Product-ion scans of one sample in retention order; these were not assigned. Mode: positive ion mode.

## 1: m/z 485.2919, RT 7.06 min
(485.2914,999)
(482.7777,50)
(121.0676,28)
(482.2892,26)
(287.1490,23)
(199.0973,18)
(341.3065,17)
(271.1574,14)
(243.1254,13)
(200.1027,12)
(233.0753,11)
(155.0694,11)

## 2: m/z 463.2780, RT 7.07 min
(463.2788,999)
(460.2639,54)
(460.7806,30)
(397.1671,29)
(133.0895,25)
(287.1533,25)
(375.2061,24)
(415.1852,23)
(89.0647,20)
(200.1057,16)
(177.1180,16)

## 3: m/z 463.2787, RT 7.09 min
(463.2788,999)
(379.1628,193)
(433.1904,149)
(397.1674,137)
(415.1831,124)
(460.7706,92)
(451.2037,85)
(375.1980,79)
(380.1636,64)
(331.1741,60)
(460.2587,60)
(461.2927,58)
(121.0655,53)
(435.2007,45)
(416.1934,44)
(347.1744,43)

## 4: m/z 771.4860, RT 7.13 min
(771.4865,999)
(734.4401,79)
(734.9418,51)
(735.4477,35)
(177.1097,18)
(705.4067,13)
(385.1818,13)

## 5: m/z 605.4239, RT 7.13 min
(605.4242,999)
(602.3622,64)
(602.8686,36)
(573.3448,24)
(603.3630,22)
(89.0630,21)
(602.2041,19)
(385.1806,16)
(603.2030,14)
(573.8383,13)

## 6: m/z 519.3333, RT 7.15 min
(517.3718,999)
(519.3329,811)

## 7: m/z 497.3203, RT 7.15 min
(497.3195,999)
(397.1737,33)
(385.1808,32)
(433.1900,31)
(494.8128,25)
(415.1912,22)
(495.3066,20)
(133.0887,19)
(379.1652,19)
(477.2954,17)
(451.2026,15)
(494.3146,15)
(117.0944,14)
(144.0788,12)
(89.0609,11)

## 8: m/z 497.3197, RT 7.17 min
(497.3192,999)
(415.1844,43)
(494.8110,39)
(494.3152,30)
(133.0881,25)
(397.1779,25)
(89.0626,22)
(451.2083,20)
(433.2017,18)
(385.1842,16)
(379.1604,15)
(177.1124,11)
(144.0784,9)

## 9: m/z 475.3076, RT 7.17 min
(473.3454,999)
(475.3064,848)
(472.2972,42)

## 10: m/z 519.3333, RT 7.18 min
(519.3333,999)
(517.3724,478)
(516.3286,28)
(516.8344,21)
(395.1344,21)
(385.1750,19)

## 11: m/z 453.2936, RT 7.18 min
(453.2935,999)
(450.2864,85)
(450.7921,75)
(385.1798,70)
(133.0886,37)
(189.0445,31)
(89.0611,25)
(451.3007,18)

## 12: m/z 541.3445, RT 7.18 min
(541.3461,999)
(538.8377,20)
(539.3142,17)
(415.1809,14)
(538.3223,12)
(538.3525,12)
(133.0905,10)
(140.0706,10)
(89.0634,9)
(177.1188,9)

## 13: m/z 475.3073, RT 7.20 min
(475.3071,999)
(473.3438,370)
(472.2936,56)
(472.7976,24)
(89.0606,19)
(133.0881,19)
(413.1505,14)
(183.0777,13)

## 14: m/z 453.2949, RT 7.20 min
(453.2935,999)
(450.2842,82)
(450.7877,38)
(385.1812,25)
(133.0889,15)
(386.1786,13)

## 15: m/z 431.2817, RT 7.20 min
(431.2812,999)
(429.3203,901)
(428.2706,86)
(429.2740,44)
(207.0578,42)
(85.1031,41)
(428.7741,39)
(73.0287,38)
(339.2171,37)
(133.0936,35)

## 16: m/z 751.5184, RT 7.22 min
(751.5184,999)
(749.4992,10)

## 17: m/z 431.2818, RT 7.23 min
(431.2799,999)
(429.3189,213)
(428.2776,88)
(89.0613,73)
(428.7787,56)
(407.2697,33)
(124.0823,33)
(233.0706,32)

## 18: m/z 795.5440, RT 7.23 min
(795.5434,999)

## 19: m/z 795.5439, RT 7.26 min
(795.5430,999)

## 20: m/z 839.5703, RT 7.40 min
(839.5685,999)
(837.5526,9)

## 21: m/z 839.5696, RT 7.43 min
(839.5695,999)
(837.5589,9)
(838.0185,5)

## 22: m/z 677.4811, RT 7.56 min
(677.4813,999)
(184.0731,30)
(619.4354,12)
(365.1370,11)
(675.4629,11)
(675.3979,10)

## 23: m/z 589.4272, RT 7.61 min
(589.4293,999)
(587.4012,9)
(531.3893,9)

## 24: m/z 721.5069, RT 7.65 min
(721.5062,999)

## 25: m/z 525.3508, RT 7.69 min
(525.3510,999)
(339.2904,92)
(133.0886,54)

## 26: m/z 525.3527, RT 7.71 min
(525.3534,999)
(339.2918,118)
(89.0618,66)

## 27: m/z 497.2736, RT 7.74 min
(497.2729,999)
(441.2085,189)
(395.2005,46)
(293.1366,31)
(423.2046,27)
(367.1341,27)
(442.2137,21)
(285.1766,20)

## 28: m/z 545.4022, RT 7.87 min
(545.4037,999)
(545.3346,34)
(545.3042,25)

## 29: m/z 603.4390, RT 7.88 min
(603.4426,999)
(601.4197,55)

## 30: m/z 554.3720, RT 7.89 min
(554.3719,999)
(551.6256,77)
(515.3149,52)

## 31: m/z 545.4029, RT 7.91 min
(545.4026,999)
(211.0630,37)
(207.9998,35)

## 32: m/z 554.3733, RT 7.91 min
(554.3732,999)
(552.6379,41)
(551.6380,38)

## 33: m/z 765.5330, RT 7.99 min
(765.5336,999)
(184.0783,47)

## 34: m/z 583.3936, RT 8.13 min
(583.3925,999)
(558.0165,80)
(519.2656,42)

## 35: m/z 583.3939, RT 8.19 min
(583.3941,999)
(580.8788,20)
(558.0147,16)

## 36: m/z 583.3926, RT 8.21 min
(583.3903,999)
(558.0084,22)

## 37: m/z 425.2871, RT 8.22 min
(425.2889,999)
(128.9540,24)

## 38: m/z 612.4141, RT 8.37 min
(612.4122,999)
(610.3443,108)
(609.3464,105)
(283.2603,30)

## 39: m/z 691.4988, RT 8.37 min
(691.4988,999)
(184.0757,761)
(688.4171,57)
(689.4738,47)

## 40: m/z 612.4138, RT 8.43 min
(612.4141,999)
(609.3416,63)
(283.2677,28)
(337.1076,18)
(610.3646,17)
(301.2148,14)

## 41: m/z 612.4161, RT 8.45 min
(612.4135,999)
(609.3428,63)
(610.3457,54)
(609.8361,20)

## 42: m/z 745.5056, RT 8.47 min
(745.5093,999)
(184.0759,224)

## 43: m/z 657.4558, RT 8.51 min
(657.4567,999)
(135.0040,10)

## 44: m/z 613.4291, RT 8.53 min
(613.4302,999)
(611.4073,189)
(611.9132,186)
(610.3434,33)
(283.2681,15)

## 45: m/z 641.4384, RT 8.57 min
(641.4354,999)
(284.2725,117)
(311.2934,76)
(638.6215,55)
(639.6143,51)

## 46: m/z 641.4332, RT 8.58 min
(641.4351,999)
(283.2653,114)
(311.2918,42)
(639.4306,39)
(638.6266,39)

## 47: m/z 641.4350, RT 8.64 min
(641.4359,999)
(311.3038,15)
(639.4062,9)
(283.2643,8)

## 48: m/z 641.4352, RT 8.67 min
(641.4349,999)
(311.2990,14)
(305.1570,11)
(283.2596,11)

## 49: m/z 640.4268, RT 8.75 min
(640.4288,999)
(638.6086,74)
(311.2957,57)
(184.8871,53)
(283.2646,51)

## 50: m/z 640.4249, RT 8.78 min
(640.4269,999)
(121.0141,57)
(80.9500,53)
(325.2043,50)
(115.9657,48)
(283.2598,47)

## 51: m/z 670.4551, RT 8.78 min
(670.4554,999)
(128.9553,50)
(132.9887,50)

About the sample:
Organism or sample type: Homo sapiens
Mass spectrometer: maXis
Preparation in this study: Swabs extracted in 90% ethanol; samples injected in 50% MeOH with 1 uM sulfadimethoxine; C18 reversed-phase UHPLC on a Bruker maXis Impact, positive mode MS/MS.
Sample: material: vaginal swab; clinical group: pregnant; method: C18 RP-UHPLC, positive, Bruker maXis Impact; treatment: after probiotic supplement
Data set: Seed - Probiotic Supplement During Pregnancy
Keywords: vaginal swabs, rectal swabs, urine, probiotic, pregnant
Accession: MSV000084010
